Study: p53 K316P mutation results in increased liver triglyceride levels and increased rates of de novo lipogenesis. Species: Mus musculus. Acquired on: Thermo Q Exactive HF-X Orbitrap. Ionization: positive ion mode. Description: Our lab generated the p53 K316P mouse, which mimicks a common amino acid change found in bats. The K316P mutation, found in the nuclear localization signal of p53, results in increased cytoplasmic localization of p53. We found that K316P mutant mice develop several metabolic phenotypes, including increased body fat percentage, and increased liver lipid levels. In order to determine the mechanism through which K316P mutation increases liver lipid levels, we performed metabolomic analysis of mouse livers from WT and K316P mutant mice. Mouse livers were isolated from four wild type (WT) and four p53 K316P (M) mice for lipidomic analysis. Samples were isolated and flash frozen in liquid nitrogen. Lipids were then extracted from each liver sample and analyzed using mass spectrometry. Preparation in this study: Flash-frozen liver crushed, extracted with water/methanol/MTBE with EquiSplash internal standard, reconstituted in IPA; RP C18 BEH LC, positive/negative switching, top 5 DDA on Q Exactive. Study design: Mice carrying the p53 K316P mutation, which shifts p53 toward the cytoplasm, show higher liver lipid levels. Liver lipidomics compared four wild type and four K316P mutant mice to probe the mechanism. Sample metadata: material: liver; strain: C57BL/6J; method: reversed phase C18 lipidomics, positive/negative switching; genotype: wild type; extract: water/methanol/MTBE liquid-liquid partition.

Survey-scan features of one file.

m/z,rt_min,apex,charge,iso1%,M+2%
1591.5938,9.21,7.2e6,-,-,-
1575.6164,9.21,6.8e6,-,-,-
857.5160,9.21,6.1e6,-,-,-
673.5191,9.21,5.3e6,-,-,-
520.3399,9.21,4.3e6,-,-,-
827.5968,9.21,2.0e6,-,-,-
750.5065,9.23,1.6e7,1,54,-
861.5503,9.23,7.6e6,1,41,-
502.3286,9.23,2.8e6,-,-,-
609.4875,9.25,8.3e6,1,61,-
745.4776,9.25,6.4e6,-,-,-
1532.0682,9.25,6.4e6,1,92,-
878.5741,9.25,4.6e6,1,84,-
1471.1212,9.25,4.4e6,1,90,-
1596.0977,9.25,4.3e6,1,85,-
883.5305,9.25,4.2e6,-,-,-
1184.8410,9.25,4.1e6,-,-,-
1528.0367,9.28,1.7e7,1,96,53
718.5376,9.28,1.5e7,1,43,-
1478.0215,9.28,1.4e7,1,82,48
1496.0682,9.28,1.1e7,1,93,43
816.5905,9.28,9.9e6,1,52,-
1524.1047,9.28,7.8e6,1,82,71
721.5849,9.28,6.2e6,1,72,-
1568.0526,9.28,5.2e6,-,-,-
1470.0525,9.28,2.5e6,-,-,-
1554.0488,9.28,2.5e6,-,-,-
858.6004,9.30,2.5e7,1,58,17
790.5355,9.30,1.8e7,1,44,-
776.5214,9.30,1.5e7,1,48,-
1576.1382,9.30,1.5e7,1,105,46
810.5268,9.30,9.8e6,1,50,-
736.4880,9.30,7.4e6,1,45,-
635.5041,9.30,6.0e6,-,-,-
855.5703,9.30,5.0e6,-,-,-
1558.0779,9.30,4.4e6,1,79,-
636.5070,9.30,4.2e6,-,-,-
1518.0492,9.30,4.1e6,-,-,-
711.5404,9.30,3.7e6,-,-,-
802.4774,9.30,3.1e6,-,-,-
428.2844,9.30,1.9e6,-,-,-
816.5506,9.32,1.2e7,1,45,-
1502.0202,9.32,8.5e6,1,94,51
1511.0286,9.32,3.0e6,-,-,-
822.5982,9.32,2.6e6,-,-,-
1499.0056,9.32,1.8e6,-,-,-
1543.0526,9.34,4.2e6,-,-,-
279.0932,9.34,3.3e6,-,-,-
907.5304,9.34,2.6e6,-,-,-
650.5213,9.34,1.6e6,-,-,-
339.2891,9.37,7.9e6,-,-,-
1592.1585,9.37,6.0e6,-,-,-
1570.0850,9.39,2.2e7,1,69,-
1545.0693,9.39,8.4e6,-,-,-
1573.1013,9.39,6.8e6,-,-,-
1501.1018,9.39,4.9e6,-,-,-
218.6816,9.41,8.3e6,-,-,-
806.1510,9.43,9.9e6,-,-,-
201.7665,9.43,4.0e6,-,-,-
1548.0928,9.46,1.1e7,-,-,-
218.6787,9.48,1.3e7,-,-,-
1639.5941,9.50,1.6e7,1,64,-
1586.1138,9.50,9.1e6,1,90,-
1636.6258,9.52,1.8e7,2,152,-
1652.6038,9.52,1.7e7,2,104,-
1660.1289,9.52,1.7e7,1,122,95
1623.1160,9.52,8.7e6,2,173,-
613.5188,9.52,8.2e6,-,-,-
1627.1528,9.52,4.2e6,-,-,-
780.5523,9.54,2.6e7,1,49,-
1602.1504,9.54,2.1e7,1,76,39
741.5264,9.54,2.0e7,1,28,-
870.5402,9.54,1.9e7,-,-,-
769.4762,9.54,1.4e7,-,-,-
1650.1333,9.54,1.2e7,-,-,-
814.5356,9.56,2.7e7,-,-,-
752.5214,9.56,2.3e7,-,-,-
611.5030,9.56,1.2e7,1,56,-
1691.1846,9.56,1.2e7,-,-,-
810.5279,9.56,1.1e7,1,55,50
884.6174,9.56,8.6e6,-,-,-
627.5335,9.56,7.6e6,-,-,-
574.4915,9.56,6.1e6,-,-,-
816.5480,9.56,4.4e6,-,-,-
785.5144,9.56,3.4e6,-,-,-
778.5371,9.59,1.8e7,1,44,-
836.6018,9.59,1.7e7,-,-,-
714.5064,9.59,1.7e7,1,40,-
776.5802,9.59,9.5e6,-,-,-
368.4249,9.59,7.5e6,-,-,-
1584.0959,9.59,5.7e6,1,89,-
1596.1009,9.61,2.4e7,1,114,-
1504.0376,9.61,1.0e7,1,91,-
911.5642,9.61,9.7e6,-,-,-
1622.1135,9.61,5.8e6,-,-,-
354.2787,9.63,1.6e7,-,-,-
928.5898,9.63,7.6e6,-,-,-
1677.0933,9.63,7.5e6,-,-,-
1538.1175,9.63,7.0e6,1,112,-
282.2788,9.63,6.4e6,-,-,-
385.2731,9.63,5.9e6,-,-,-
313.2732,9.63,5.3e6,-,-,-
1560.0984,9.63,4.5e6,-,-,-
1488.1012,9.65,2.1e7,1,85,-
1581.0731,9.70,1.9e7,1,36,-
1496.0694,9.70,8.8e6,1,126,-
782.1704,9.70,8.3e6,-,-,-
1580.0667,9.72,1.2e7,-,-,-
1599.1190,9.74,2.7e7,-,-,-
1602.1472,9.74,1.0e7,1,131,-
820.5244,9.74,5.2e6,-,-,-
1614.1470,9.76,2.0e7,-,-,-
830.5654,9.76,1.3e7,-,-,-
787.5823,9.76,6.7e6,-,-,-
218.6740,9.76,5.4e6,-,-,-
1461.1353,9.80,2.4e7,1,93,-
1724.1024,9.83,7.7e6,-,-,-
1539.1195,9.83,7.3e6,-,-,-
496.3392,9.85,7.5e6,-,-,-
1578.1499,9.87,2.2e7,1,104,45
1671.1400,9.87,1.3e7,1,94,-
341.3049,9.87,1.1e7,-,-,-
909.5455,9.89,7.9e6,-,-,-
218.6770,9.91,1.3e7,-,-,-
330.2787,9.95,1.2e7,-,-,-
313.2734,9.95,1.0e7,-,-,-
1504.0354,9.95,5.4e6,1,108,-
1557.0689,9.95,3.0e6,-,-,-
1554.1524,9.97,2.7e7,1,100,-
788.5194,9.97,1.6e7,-,-,-
860.6157,9.97,1.5e7,1,53,-
339.2892,9.97,1.2e7,-,-,-
1531.0545,9.97,1.1e7,-,-,-
762.5043,9.97,1.0e7,-,-,-
1515.0620,9.97,9.4e6,-,-,-
1602.0692,9.97,9.3e6,-,-,-
1558.0805,9.97,9.0e6,1,107,-
1563.1156,9.97,6.9e6,-,-,-
1489.0502,9.97,6.4e6,-,-,-
282.2792,9.97,3.7e6,-,-,-
308.2944,9.97,2.8e6,-,-,-
1548.0980,9.99,2.2e7,1,109,-
615.4981,9.99,2.1e7,1,39,-
1574.1162,9.99,2.0e7,1,93,-
1630.0931,9.99,1.8e7,1,50,-
1603.0760,9.99,1.6e7,1,75,-
682.5611,9.99,1.6e7,-,-,-
1616.1643,9.99,1.6e7,1,91,-
863.5638,9.99,1.4e7,1,43,-
632.5247,9.99,1.4e7,-,-,-
1605.1711,9.99,6.3e6,-,-,-
597.4874,9.99,5.3e6,-,-,-
704.5777,9.99,4.6e6,-,-,-
1578.0626,10.01,2.4e7,1,113,-
1590.1488,10.01,1.4e7,1,99,-
880.5914,10.01,1.1e7,-,-,-
833.5876,10.01,9.5e6,-,-,-
830.5671,10.01,6.0e6,-,-,-
1643.1846,10.01,3.0e6,-,-,-
1624.0794,10.04,1.0e7,-,-,-
1626.0838,10.04,5.5e6,-,-,-
839.5620,10.04,5.1e6,-,-,-
1091.7625,10.04,3.6e6,-,-,-
804.5515,10.04,3.5e6,-,-,-
607.5085,10.06,7.0e6,-,-,-
822.5410,10.06,4.5e6,1,66,-
1537.1929,10.08,2.5e7,1,96,-
774.5432,10.08,2.3e7,1,52,-
1456.0373,10.08,1.6e7,1,91,-
637.5190,10.08,1.4e7,1,56,-
1464.0424,10.08,1.3e7,1,90,58
1494.0551,10.08,8.8e6,1,86,-
1511.1781,10.08,5.0e6,-,-,-
1553.1500,10.10,1.8e7,-,-,-
1474.0859,10.10,1.7e7,1,87,44
738.5037,10.10,1.5e7,1,39,-
752.6066,10.10,1.2e7,-,-,-
306.2788,10.10,1.2e7,1,22,-
1490.0589,10.10,1.0e7,1,97,72
495.5265,10.10,6.3e6,-,-,-
1520.0684,10.10,4.8e6,1,121,-
846.6009,10.10,4.1e6,1,57,-
665.5138,10.12,2.5e7,1,53,-
337.2735,10.12,2.4e7,1,23,-
271.3124,10.12,2.1e7,-,-,-
1538.1082,10.12,1.8e7,1,99,-
1512.0960,10.12,1.7e7,1,98,-
385.2737,10.12,7.3e6,-,-,-
531.5476,10.12,6.8e6,-,-,-
818.5675,10.14,1.1e7,1,42,-
886.6321,10.14,9.7e6,1,47,-
1562.1135,10.14,6.5e6,-,-,-
653.5494,10.16,1.4e7,1,45,-
692.5598,10.16,1.2e7,1,51,-
1605.0867,10.16,9.4e6,-,-,-
650.5215,10.16,2.5e6,-,-,-
506.4926,10.16,1.7e6,-,-,-
1578.1794,10.18,2.1e7,1,92,-
911.5613,10.18,1.7e7,-,-,-
1655.1107,10.18,1.5e7,1,88,-
